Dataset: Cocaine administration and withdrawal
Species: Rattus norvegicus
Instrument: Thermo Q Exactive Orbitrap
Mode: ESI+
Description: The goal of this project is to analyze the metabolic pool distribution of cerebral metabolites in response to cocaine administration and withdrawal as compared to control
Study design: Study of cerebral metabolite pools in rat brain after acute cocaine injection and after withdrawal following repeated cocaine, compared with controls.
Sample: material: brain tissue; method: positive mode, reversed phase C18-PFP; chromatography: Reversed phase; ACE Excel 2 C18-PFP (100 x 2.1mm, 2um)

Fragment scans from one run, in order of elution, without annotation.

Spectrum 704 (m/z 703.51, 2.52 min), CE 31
317.20/161, 428.31/130, 446.37/202,
543.07/255, 551.84/814, 552.47/389,
572.27/139, 575.44/196, 609.39/260,
610.09/269, 629.15/432, 638.05/755,
646.97/438, 647.75/160, 672.57/189,
676.62/185, 681.37/226, 682.17/161,
685.56/637, 686.44/155, 688.38/187,
694.62/1000

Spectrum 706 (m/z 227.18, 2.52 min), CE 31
100.12/55, 209.18/1000

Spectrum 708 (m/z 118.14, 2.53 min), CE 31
72.10/1000, 100.13/21

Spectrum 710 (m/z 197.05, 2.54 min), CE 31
151.12/72, 163.98/30, 169.19/66,
178.99/1000

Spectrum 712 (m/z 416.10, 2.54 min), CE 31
343.13/45, 399.02/1000

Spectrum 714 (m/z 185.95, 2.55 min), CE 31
85.16/41, 95.11/42, 110.08/455,
111.11/76, 112.10/59, 120.10/48,
123.14/219, 126.21/154, 139.17/126,
140.12/130, 143.10/62, 149.14/62,
150.29/66, 151.16/121, 153.08/42,
154.11/61, 157.10/157, 158.21/126,
167.06/590, 168.25/682, 169.08/1000,
170.08/295

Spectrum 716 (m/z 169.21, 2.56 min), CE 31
151.09/1000, 152.12/180

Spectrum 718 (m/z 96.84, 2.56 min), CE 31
57.40/412, 69.14/1000, 79.43/159

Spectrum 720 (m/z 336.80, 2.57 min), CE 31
132.16/44, 188.14/73, 227.20/35,
266.09/43, 273.42/55, 277.47/34,
278.19/142, 290.07/67, 291.12/76,
292.15/87, 293.22/55, 295.07/1000,
296.03/36, 301.22/42, 304.31/51,
306.22/48, 308.29/79, 309.13/164,
310.16/225, 318.26/155, 319.30/98,
320.18/82

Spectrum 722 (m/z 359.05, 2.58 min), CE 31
190.07/800, 191.11/1000, 194.13/24,
301.21/28, 302.21/61, 328.25/95,
329.15/337, 330.16/320, 340.19/86,
341.21/736, 342.23/540, 346.94/42,
348.13/41, 359.13/92

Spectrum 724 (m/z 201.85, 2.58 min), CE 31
85.07/61, 102.09/144, 111.08/206,
127.08/137, 129.15/304, 138.12/70,
141.05/150, 142.19/197, 143.21/240,
154.15/56, 155.09/245, 156.07/284,
157.14/174, 159.06/1000, 160.13/128,
169.02/65, 173.24/79, 174.13/176,
182.33/57, 183.06/546, 184.07/784,
185.12/393

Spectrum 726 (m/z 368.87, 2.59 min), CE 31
110.11/53, 184.17/89, 185.10/1000,
281.02/46, 309.50/23, 324.30/91,
325.28/28, 339.98/44, 341.17/140,
350.21/29, 351.15/47
